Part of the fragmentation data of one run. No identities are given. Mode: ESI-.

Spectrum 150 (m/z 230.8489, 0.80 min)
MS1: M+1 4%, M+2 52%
126.904   100 | 152.746   55

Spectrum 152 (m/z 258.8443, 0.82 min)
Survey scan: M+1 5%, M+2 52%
120.912   59 | 258.846   100

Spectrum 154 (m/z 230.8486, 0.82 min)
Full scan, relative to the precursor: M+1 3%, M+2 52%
126.905   100

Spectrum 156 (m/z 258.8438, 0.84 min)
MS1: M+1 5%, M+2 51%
120.913   100 | 258.847   81

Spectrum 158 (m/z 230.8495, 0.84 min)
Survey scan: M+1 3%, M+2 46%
126.905   100

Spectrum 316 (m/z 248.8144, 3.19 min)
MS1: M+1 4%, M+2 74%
162.840   100

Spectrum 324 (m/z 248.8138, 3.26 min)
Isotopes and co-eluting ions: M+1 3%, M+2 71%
168.939   100

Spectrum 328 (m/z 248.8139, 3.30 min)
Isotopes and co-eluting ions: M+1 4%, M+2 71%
208.937   100

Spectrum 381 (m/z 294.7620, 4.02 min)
188.946   100

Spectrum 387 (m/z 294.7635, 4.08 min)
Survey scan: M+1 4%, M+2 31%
160.844   100

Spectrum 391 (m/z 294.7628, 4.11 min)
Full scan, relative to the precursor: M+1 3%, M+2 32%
218.111   100

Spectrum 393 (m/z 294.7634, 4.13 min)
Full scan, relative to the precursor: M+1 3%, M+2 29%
188.940   100

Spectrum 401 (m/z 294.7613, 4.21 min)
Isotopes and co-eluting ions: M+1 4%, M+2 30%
162.840   100 | 188.937   80

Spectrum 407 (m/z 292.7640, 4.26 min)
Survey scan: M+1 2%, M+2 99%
188.941   84 | 209.081   86 | 248.055   100

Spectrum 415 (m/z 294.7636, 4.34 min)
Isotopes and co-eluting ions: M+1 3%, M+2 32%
188.941   100

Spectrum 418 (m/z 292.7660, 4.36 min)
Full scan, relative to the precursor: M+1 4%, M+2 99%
160.845   100

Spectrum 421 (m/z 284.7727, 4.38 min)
126.904   100 | 160.843   72 | 162.842   87

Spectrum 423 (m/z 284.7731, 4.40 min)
126.904   100

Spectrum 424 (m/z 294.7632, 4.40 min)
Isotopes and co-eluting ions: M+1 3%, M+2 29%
162.841   100

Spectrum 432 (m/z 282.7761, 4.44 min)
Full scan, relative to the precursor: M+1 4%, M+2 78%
158.844   100

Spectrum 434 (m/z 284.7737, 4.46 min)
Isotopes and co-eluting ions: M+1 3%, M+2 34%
126.906   100 | 160.842   67 | 162.842   59

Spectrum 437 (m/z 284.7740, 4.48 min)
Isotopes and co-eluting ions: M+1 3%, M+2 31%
116.893   86 | 162.840   100

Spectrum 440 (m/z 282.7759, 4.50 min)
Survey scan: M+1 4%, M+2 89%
160.843   100

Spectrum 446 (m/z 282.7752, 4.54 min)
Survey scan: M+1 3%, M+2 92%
160.844   100

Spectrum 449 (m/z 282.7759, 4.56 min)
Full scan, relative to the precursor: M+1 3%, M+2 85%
160.844   100

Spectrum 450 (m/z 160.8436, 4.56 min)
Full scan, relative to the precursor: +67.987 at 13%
160.844   100

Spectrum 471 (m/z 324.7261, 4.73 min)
158.846   100

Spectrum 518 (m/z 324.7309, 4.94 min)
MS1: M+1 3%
158.845   100 | 160.843   90 | 182.826   38

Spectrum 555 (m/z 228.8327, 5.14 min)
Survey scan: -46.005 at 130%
126.906   100

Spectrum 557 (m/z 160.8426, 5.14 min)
160.842   100

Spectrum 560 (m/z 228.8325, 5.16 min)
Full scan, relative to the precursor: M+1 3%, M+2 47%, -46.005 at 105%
188.939   100

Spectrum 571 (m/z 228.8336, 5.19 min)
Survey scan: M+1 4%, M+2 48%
122.967   100

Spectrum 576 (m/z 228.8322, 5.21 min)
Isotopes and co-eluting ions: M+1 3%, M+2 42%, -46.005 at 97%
126.904   100

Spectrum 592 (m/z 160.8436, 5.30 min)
145.068   100

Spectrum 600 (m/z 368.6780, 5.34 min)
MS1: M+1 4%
158.845   100 | 160.843   25

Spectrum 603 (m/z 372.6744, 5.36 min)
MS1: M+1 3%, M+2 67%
126.904   19 | 158.844   20 | 160.843   100 | 162.841   38

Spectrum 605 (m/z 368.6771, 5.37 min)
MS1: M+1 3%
126.905   13 | 158.846   100 | 160.843   70

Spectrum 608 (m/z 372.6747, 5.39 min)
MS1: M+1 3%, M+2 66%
126.905   12 | 158.846   23 | 160.843   100 | 162.841   33 | 238.752   3 | 240.749   4 | 250.755   2

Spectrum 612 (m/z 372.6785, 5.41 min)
126.904   9 | 158.845   25 | 160.843   100 | 162.841   40 | 238.752   3

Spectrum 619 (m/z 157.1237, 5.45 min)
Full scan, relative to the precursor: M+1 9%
157.123   100

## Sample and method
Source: Asparagopsis taxiformis
Acquired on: Bruker timsTOF
Time: Winter
Material: gametophyte thalli
Sampling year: 2022
This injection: sample source: sample; fractiontype: B'
Dataset: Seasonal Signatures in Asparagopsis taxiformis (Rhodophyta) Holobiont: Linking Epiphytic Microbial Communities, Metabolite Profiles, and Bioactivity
